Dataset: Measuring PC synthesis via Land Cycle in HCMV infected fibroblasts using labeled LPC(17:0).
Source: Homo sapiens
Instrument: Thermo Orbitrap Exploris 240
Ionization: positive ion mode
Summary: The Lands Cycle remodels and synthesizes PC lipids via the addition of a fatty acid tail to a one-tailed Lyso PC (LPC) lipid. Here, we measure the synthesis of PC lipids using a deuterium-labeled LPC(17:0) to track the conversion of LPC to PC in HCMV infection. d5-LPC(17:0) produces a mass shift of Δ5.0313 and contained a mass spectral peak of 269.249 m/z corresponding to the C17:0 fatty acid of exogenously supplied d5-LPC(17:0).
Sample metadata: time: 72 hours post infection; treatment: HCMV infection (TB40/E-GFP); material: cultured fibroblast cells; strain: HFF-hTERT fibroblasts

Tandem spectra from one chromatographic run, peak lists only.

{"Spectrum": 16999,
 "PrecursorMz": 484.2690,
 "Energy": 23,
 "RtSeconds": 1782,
 "moz": [484.2746, 174.1697, 98.0056, 82.8819, 60.8865, 57.0261],
 "height": [100, 75, 60, 52, 67, 74]}

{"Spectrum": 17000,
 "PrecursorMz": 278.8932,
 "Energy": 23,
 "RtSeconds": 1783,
 "moz": [118.1420, 109.1346, 104.0930, 54.9841, 50.9669],
 "height": [72, 74, 100, 79, 72]}

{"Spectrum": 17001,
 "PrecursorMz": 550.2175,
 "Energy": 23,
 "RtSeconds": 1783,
 "moz": [513.5291, 450.0641, 258.1457, 247.8703, 142.0380, 67.0546],
 "height": [96, 100, 84, 81, 85, 79]}

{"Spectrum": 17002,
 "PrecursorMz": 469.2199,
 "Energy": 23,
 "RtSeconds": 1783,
 "moz": [469.2202, 340.8911, 239.1862, 182.1077, 112.8665, 100.9987, 82.8816, 79.8749, 56.8956],
 "height": [100, 30, 27, 27, 29, 25, 30, 32, 30]}

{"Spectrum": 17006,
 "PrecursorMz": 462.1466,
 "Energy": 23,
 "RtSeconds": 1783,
 "moz": [393.8815, 114.9452, 69.0343, 55.9118],
 "height": [87, 94, 100, 93]}

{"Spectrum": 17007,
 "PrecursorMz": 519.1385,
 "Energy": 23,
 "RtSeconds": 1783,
 "moz": [478.1385, 415.0339, 261.9294, 256.1654, 244.9553, 229.9271, 228.9392, 210.8540],
 "height": [96, 100, 97, 84, 84, 89, 92, 87]}

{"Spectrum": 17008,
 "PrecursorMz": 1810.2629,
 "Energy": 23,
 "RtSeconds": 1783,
 "moz": [1632.2932, 1547.2120, 1516.7939, 1410.7335, 775.8674, 668.1127, 315.8945, 271.4919, 180.3206, 175.5255],
 "height": [89, 96, 100, 78, 83, 86, 81, 83, 81, 80]}

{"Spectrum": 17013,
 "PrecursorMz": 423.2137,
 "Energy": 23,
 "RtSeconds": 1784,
 "moz": [423.2145, 212.0031, 181.9553, 152.9603, 129.1657],
 "height": [100, 8, 8, 8, 8]}

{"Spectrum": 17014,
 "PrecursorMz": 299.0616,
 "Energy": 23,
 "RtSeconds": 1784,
 "moz": [299.0621, 192.2743, 98.1197, 84.3960, 80.5811],
 "height": [100, 52, 59, 51, 72]}

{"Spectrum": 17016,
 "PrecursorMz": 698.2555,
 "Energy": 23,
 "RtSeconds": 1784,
 "moz": [564.1238, 369.1219, 342.1454, 295.1039, 260.9085, 221.0847, 168.1405, 111.9866, 106.8779],
 "height": [79, 81, 75, 100, 88, 88, 78, 84, 63]}

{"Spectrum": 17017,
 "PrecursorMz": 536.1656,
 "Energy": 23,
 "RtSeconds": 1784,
 "moz": [469.3929, 415.0370, 329.3436, 299.0614, 281.0506, 207.9589, 167.0542, 126.1063, 78.0983, 66.9110],
 "height": [26, 52, 26, 100, 42, 22, 24, 26, 24, 25]}

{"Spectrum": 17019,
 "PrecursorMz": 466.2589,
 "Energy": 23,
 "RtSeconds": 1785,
 "moz": [335.3083, 225.2549, 121.9357, 119.1543, 59.9374],
 "height": [73, 70, 75, 100, 80]}

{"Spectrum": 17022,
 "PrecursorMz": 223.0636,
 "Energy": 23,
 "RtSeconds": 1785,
 "moz": [223.0637, 150.9310, 114.9003, 71.8821],
 "height": [100, 14, 11, 12]}

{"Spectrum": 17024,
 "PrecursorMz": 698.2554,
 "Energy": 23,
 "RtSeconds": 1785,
 "moz": [671.1472, 478.9384, 174.2261, 165.9982, 105.0026, 96.9975],
 "height": [100, 95, 85, 79, 91, 75]}

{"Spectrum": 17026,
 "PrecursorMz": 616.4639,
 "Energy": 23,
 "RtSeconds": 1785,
 "moz": [522.5536, 322.9914, 319.0791, 88.9780],
 "height": [86, 78, 72, 100]}

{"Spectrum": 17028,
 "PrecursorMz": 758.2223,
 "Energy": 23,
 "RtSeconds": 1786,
 "moz": [503.1066, 429.0885, 415.0365, 359.0289, 355.0700, 299.0620, 295.1041, 281.0510, 239.0954, 221.0848],
 "height": [56, 61, 37, 43, 46, 100, 11, 35, 18, 17]}

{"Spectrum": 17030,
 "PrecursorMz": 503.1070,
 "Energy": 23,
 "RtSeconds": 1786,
 "moz": [415.0374, 353.0326, 326.6761, 299.0620, 281.0514, 240.8353, 130.8402, 79.1144],
 "height": [100, 23, 26, 89, 31, 25, 24, 26]}

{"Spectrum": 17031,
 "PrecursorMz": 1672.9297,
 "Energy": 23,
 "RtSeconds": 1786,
 "moz": [1202.7993, 875.3853, 810.2908, 727.1796, 495.2143, 325.7138, 242.5408],
 "height": [90, 100, 92, 84, 89, 80, 98]}

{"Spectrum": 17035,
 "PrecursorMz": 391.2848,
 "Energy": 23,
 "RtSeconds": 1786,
 "moz": [382.6990, 300.9631, 199.1486, 172.8262, 141.0274, 86.0326],
 "height": [100, 84, 87, 79, 83, 72]}

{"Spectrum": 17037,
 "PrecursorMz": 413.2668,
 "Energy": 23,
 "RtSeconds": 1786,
 "moz": [413.2666, 350.1436, 342.2668, 229.2762, 68.9454],
 "height": [100, 15, 15, 14, 14]}

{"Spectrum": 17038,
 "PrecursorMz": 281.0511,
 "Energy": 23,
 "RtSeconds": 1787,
 "moz": [281.0508, 203.0708, 188.0670, 186.2334, 153.0431, 126.0393, 115.9918, 96.8583, 80.0687, 55.0047],
 "height": [100, 45, 49, 47, 52, 46, 50, 47, 46, 48]}

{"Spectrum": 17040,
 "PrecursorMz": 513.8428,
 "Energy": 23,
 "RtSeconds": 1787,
 "moz": [374.2587, 266.3333, 246.0039, 202.0889, 169.0126, 165.8522, 111.8578],
 "height": [54, 55, 50, 100, 50, 46, 50]}

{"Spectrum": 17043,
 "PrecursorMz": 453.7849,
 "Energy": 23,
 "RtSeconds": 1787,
 "moz": [193.8842, 105.0320, 84.1154],
 "height": [85, 100, 82]}

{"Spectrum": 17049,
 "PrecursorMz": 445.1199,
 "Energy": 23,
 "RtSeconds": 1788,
 "moz": [359.0273, 294.9707, 274.9505, 202.0656, 185.8271, 133.0587, 77.0358],
 "height": [49, 42, 58, 100, 57, 56, 46]}

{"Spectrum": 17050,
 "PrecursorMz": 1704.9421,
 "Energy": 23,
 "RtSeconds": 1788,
 "moz": [1224.3004, 1178.8545, 1005.4501, 601.3336, 503.4536, 163.6286],
 "height": [98, 98, 87, 100, 80, 83]}

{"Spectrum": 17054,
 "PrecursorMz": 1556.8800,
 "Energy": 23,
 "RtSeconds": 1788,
 "moz": [908.4548, 468.0262, 436.4815, 427.8575, 426.0525, 281.8647, 247.3531, 232.2581, 225.2453, 161.5636],
 "height": [89, 100, 87, 89, 86, 89, 86, 94, 88, 98]}

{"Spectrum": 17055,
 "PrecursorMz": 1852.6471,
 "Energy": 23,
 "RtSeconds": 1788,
 "moz": [1614.5452, 1035.7987, 698.4973, 420.4940, 366.7789, 290.3983, 222.6828, 198.5337, 173.4187],
 "height": [100, 97, 92, 84, 88, 95, 89, 91, 98]}

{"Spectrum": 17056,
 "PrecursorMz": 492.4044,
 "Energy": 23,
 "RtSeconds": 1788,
 "moz": [363.1990, 246.1302, 126.2226, 74.2141, 70.0334, 68.5556, 63.6119, 60.1021],
 "height": [85, 94, 100, 86, 93, 81, 78, 85]}

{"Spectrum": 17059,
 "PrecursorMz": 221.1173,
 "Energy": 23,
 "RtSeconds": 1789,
 "moz": [221.1171, 180.4677, 148.2455, 120.7622, 102.8438, 90.9767, 70.8146, 62.0738, 49.7580, 49.3565],
 "height": [100, 6, 6, 6, 6, 22, 7, 6, 6, 6]}

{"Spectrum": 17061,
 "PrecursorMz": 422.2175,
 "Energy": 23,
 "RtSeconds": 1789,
 "moz": [339.0854, 228.9362, 224.1402, 205.7837, 99.0180, 90.9958],
 "height": [86, 91, 100, 86, 86, 81]}

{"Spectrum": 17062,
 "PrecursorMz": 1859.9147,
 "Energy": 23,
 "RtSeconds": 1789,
 "moz": [1372.5165, 1100.8998, 803.7249, 338.2681, 327.3928, 236.6758, 232.0905, 199.6268, 159.9641],
 "height": [100, 99, 88, 89, 83, 91, 87, 92, 87]}

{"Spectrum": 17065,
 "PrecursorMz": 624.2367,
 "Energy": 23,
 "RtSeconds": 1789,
 "moz": [497.3444, 387.1160, 369.1242, 323.3645, 295.1052, 291.2252, 229.1866, 202.0889, 175.0311],
 "height": [53, 51, 55, 58, 59, 53, 53, 100, 49]}

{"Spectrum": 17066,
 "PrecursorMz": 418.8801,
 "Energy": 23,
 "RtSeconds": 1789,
 "moz": [350.8920, 246.2518, 232.0549, 190.8697, 89.1230, 71.0697, 59.0445],
 "height": [97, 93, 87, 96, 90, 100, 93]}

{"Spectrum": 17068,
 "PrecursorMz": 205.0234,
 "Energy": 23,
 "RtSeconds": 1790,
 "moz": [205.0231, 159.8450, 84.9599, 65.9299],
 "height": [100, 10, 13, 11]}

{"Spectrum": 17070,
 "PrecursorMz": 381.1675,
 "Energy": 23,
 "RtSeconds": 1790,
 "moz": [381.1671, 205.2100, 191.0349, 155.9689, 126.1017, 109.8477, 53.0837],
 "height": [100, 7, 7, 6, 7, 7, 7]}

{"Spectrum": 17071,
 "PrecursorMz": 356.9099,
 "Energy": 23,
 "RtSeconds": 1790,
 "moz": [347.8362, 276.2883, 58.9222, 53.0056],
 "height": [100, 100, 91, 87]}

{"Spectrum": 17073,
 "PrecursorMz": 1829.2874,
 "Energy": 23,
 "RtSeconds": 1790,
 "moz": [1808.3718, 1348.6049, 898.1359, 547.5558, 244.8079, 164.3602],
 "height": [96, 90, 89, 73, 100, 84]}

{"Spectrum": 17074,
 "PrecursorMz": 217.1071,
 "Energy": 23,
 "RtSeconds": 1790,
 "moz": [217.1070, 155.0705, 136.9342, 95.9469, 53.9437],
 "height": [100, 33, 24, 21, 24]}

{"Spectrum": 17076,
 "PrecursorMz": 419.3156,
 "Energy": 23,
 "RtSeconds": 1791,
 "moz": [354.9021, 265.9503, 204.1447, 108.9090, 59.9554, 56.9817, 50.9918],
 "height": [100, 87, 89, 79, 94, 81, 89]}

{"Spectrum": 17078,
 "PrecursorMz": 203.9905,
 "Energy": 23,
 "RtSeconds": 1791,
 "moz": [203.9905, 173.1748, 88.9780],
 "height": [100, 11, 15]}

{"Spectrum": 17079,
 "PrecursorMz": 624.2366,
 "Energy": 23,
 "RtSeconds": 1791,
 "moz": [456.2590, 346.7568, 323.7980, 226.1831, 201.2536, 67.9341],
 "height": [87, 100, 90, 84, 81, 89]}

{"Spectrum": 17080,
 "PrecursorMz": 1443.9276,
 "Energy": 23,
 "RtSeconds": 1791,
 "moz": [1093.7367, 818.0865, 813.5107, 689.9525, 680.1464],
 "height": [100, 83, 94, 85, 90]}

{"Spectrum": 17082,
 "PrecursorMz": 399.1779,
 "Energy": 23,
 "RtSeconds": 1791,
 "moz": [399.1776, 312.3076, 275.9810, 241.8168, 206.1797, 135.9088, 113.1516, 96.9254],
 "height": [100, 2, 3, 3, 2, 3, 2, 2]}

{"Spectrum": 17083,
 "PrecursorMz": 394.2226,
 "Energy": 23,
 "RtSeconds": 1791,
 "moz": [280.2550, 134.1528, 106.8505, 81.9442, 70.0667],
 "height": [95, 90, 98, 100, 89]}

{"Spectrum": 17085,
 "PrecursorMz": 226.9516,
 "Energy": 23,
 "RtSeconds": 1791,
 "moz": [211.0625, 209.1983, 147.8685, 101.8721],
 "height": [97, 100, 82, 77]}

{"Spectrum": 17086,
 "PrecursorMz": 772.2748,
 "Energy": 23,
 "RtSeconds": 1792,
 "moz": [650.2835, 453.5320, 446.7776, 430.8770, 364.6792, 117.1055],
 "height": [98, 83, 92, 100, 93, 93]}

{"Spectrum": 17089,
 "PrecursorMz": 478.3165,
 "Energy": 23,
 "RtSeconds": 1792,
 "moz": [337.7234, 219.1741, 157.0034, 112.1532, 88.9440, 54.0788],
 "height": [91, 89, 98, 86, 97, 100]}

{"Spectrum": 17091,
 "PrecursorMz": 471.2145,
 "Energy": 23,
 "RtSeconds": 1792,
 "moz": [471.2131, 359.1393, 235.9329, 166.0461, 111.9780, 103.9005, 99.0713],
 "height": [100, 19, 21, 18, 17, 21, 16]}

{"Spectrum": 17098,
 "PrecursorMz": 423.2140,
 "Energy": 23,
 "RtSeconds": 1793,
 "moz": [420.4045, 210.9986, 165.8135, 145.1538, 115.8865, 89.8655, 55.0091],
 "height": [100, 77, 67, 66, 79, 79, 63]}

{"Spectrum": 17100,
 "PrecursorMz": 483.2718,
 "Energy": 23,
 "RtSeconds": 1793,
 "moz": [375.6829, 268.7696, 258.0748, 202.0659, 123.9501, 53.0470],
 "height": [56, 57, 55, 100, 62, 58]}

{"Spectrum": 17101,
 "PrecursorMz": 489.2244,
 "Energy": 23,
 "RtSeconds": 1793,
 "moz": [489.2252, 452.4091, 347.8652, 144.0515, 130.1547, 80.9602, 56.0207],
 "height": [100, 6, 8, 6, 6, 7, 7]}

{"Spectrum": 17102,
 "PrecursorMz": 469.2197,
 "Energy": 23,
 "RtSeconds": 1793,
 "moz": [469.2209, 419.1513, 368.8782, 266.1718, 173.1329, 118.0261, 112.0636, 112.0493, 51.0189],
 "height": [100, 23, 27, 23, 29, 22, 25, 25, 23]}

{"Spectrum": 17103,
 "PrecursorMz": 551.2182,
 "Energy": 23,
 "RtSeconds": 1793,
 "moz": [519.7767, 361.9973, 229.7450, 204.2369, 201.9652, 112.0159, 60.0197],
 "height": [89, 84, 96, 99, 92, 100, 97]}

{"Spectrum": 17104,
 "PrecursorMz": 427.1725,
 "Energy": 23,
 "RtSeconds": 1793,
 "moz": [427.1730, 424.4358, 176.2026, 64.9424, 64.0417],
 "height": [100, 20, 15, 16, 15]}

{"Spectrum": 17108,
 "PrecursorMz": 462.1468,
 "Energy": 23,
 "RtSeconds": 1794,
 "moz": [393.2988, 353.9659, 136.8678, 85.9996],
 "height": [78, 100, 85, 85]}

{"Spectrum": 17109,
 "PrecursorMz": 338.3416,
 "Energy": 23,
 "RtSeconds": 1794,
 "moz": [338.3412, 332.7861, 214.0260, 154.0321],
 "height": [100, 32, 36, 29]}

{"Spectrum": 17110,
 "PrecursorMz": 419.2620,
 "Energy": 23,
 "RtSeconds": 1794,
 "moz": [347.2665, 299.8410, 120.9937, 95.0870],
 "height": [86, 80, 94, 100]}

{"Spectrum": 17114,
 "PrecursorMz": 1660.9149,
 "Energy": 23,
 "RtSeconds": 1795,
 "moz": [1336.7277, 690.9236, 629.5991, 392.2694, 357.7223, 316.5770, 271.4195, 267.0402, 180.5463, 169.2634],
 "height": [100, 88, 87, 91, 83, 85, 93, 91, 92, 84]}

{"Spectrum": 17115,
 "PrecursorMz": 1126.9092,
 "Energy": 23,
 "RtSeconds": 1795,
 "moz": [1077.7931, 1069.1495, 1012.7221, 428.3749, 351.6828, 224.9481, 189.1932, 162.0805, 150.9494, 129.9705],
 "height": [94, 83, 100, 100, 84, 98, 89, 93, 87, 90]}

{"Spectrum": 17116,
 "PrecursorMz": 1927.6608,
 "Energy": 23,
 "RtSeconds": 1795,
 "moz": [1495.8304, 1413.2773, 938.9153, 823.6641, 536.6489, 306.5091, 301.5757, 281.8841, 173.8305, 152.5964],
 "height": [100, 80, 94, 81, 77, 94, 83, 81, 78, 90]}

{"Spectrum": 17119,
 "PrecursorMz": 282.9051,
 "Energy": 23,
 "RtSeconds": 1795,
 "moz": [205.2087, 88.0480, 57.0698],
 "height": [89, 100, 95]}

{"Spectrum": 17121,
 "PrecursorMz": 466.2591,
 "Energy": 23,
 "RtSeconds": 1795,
 "moz": [355.8820, 326.0285, 283.0197, 170.9477, 112.9611, 88.9782, 70.9882, 57.0478],
 "height": [68, 72, 88, 100, 73, 90, 79, 79]}

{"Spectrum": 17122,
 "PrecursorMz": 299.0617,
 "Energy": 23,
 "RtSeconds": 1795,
 "moz": [283.1201, 203.0853, 127.9527],
 "height": [61, 100, 75]}

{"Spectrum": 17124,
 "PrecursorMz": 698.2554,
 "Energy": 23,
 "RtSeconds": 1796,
 "moz": [602.3970, 434.0596, 408.7125, 369.1212, 239.0948, 86.9591, 80.9477],
 "height": [45, 46, 41, 73, 100, 45, 44]}

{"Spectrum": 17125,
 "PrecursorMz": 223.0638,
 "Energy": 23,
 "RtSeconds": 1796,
 "moz": [223.0634, 113.8521, 67.9166, 50.0616],
 "height": [100, 15, 14, 13]}

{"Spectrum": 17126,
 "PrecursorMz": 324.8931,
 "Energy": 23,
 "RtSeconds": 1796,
 "moz": [296.9084, 251.1375, 200.2156, 137.9518, 85.9843],
 "height": [97, 100, 94, 97, 95]}

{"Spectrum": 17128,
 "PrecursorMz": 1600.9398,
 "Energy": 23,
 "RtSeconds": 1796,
 "moz": [790.5900, 669.5555, 617.8517, 331.3195, 286.9194],
 "height": [87, 100, 83, 98, 94]}

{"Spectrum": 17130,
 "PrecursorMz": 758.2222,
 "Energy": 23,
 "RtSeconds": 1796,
 "moz": [758.2181, 503.1072, 429.0888, 415.0364, 359.0289, 355.0701, 299.0617, 281.0506, 239.0951, 149.0452],
 "height": [7, 47, 50, 32, 34, 39, 100, 24, 19, 9]}

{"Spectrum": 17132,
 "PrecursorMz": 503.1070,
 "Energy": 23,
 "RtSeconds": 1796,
 "moz": [475.3004, 415.0361, 410.4634, 299.0614, 281.0523, 167.0551, 164.1618, 110.9871, 101.0304, 55.0029],
 "height": [23, 89, 25, 100, 34, 29, 28, 27, 23, 25]}

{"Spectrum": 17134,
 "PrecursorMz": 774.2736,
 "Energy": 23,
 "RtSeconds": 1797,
 "moz": [732.5425, 421.5793, 364.6426, 315.6107, 95.0041, 81.0843],
 "height": [86, 98, 96, 100, 93, 98]}

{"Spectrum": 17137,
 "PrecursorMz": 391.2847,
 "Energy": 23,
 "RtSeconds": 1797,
 "moz": [333.2821, 190.2428, 178.0994, 121.9277, 88.0687, 75.0976],
 "height": [93, 99, 94, 87, 78, 100]}

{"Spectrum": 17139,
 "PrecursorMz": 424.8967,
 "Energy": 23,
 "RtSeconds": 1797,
 "moz": [317.7439, 218.0800, 201.9566, 146.1757, 116.9114, 97.0222, 63.9566],
 "height": [98, 99, 86, 94, 94, 98, 100]}

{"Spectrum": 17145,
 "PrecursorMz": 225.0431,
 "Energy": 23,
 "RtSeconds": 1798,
 "moz": [225.0430, 142.7934, 88.9812, 71.1828, 63.8355, 51.7895],
 "height": [100, 39, 42, 41, 43, 41]}

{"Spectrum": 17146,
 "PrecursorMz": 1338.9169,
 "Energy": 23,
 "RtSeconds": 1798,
 "moz": [1332.2833, 566.3918, 503.9491, 454.1639, 415.0367, 202.0656],
 "height": [63, 55, 57, 59, 63, 100]}

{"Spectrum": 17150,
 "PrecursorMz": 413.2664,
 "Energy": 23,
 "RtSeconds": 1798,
 "moz": [413.2653, 408.3677, 343.3721, 72.9595],
 "height": [100, 24, 21, 21]}

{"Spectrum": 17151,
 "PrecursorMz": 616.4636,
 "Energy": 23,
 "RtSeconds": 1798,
 "moz": [565.0352, 482.0704, 356.3489, 345.1739, 238.8617, 111.1437, 103.0017, 81.8690],
 "height": [78, 77, 100, 77, 72, 81, 68, 62]}

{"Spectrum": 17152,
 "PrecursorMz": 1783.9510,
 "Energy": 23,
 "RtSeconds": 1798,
 "moz": [1510.6210, 1341.0634, 1068.7461, 685.7335, 477.9722, 410.9671, 322.6765, 271.7137, 202.0889, 180.6632],
 "height": [67, 69, 59, 64, 61, 57, 67, 58, 100, 61]}

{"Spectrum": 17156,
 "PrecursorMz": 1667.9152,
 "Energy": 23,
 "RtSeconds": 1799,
 "moz": [723.6842, 699.2287, 285.1878, 185.3376, 164.9348, 154.5112],
 "height": [91, 100, 88, 94, 78, 90]}

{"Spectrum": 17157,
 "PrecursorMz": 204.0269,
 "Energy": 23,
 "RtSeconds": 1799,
 "moz": [204.0269, 101.1014, 90.8782, 88.9783],
 "height": [100, 10, 9, 15]}

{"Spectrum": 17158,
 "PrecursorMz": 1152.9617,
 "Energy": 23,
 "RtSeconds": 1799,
 "moz": [792.4068, 316.9243, 123.1119],
 "height": [100, 94, 95]}

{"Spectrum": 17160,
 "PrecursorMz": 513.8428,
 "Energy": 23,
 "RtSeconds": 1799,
 "moz": [489.1975, 224.1741, 164.0031, 70.0545],
 "height": [100, 90, 96, 85]}

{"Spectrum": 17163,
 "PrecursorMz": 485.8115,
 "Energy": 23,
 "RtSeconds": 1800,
 "moz": [364.9749, 232.0207, 161.8680, 54.0299],
 "height": [100, 99, 93, 90]}

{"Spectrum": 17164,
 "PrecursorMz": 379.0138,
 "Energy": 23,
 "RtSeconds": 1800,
 "moz": [330.3863, 199.1672, 149.0183, 86.9184, 63.8848],
 "height": [99, 100, 91, 95, 96]}
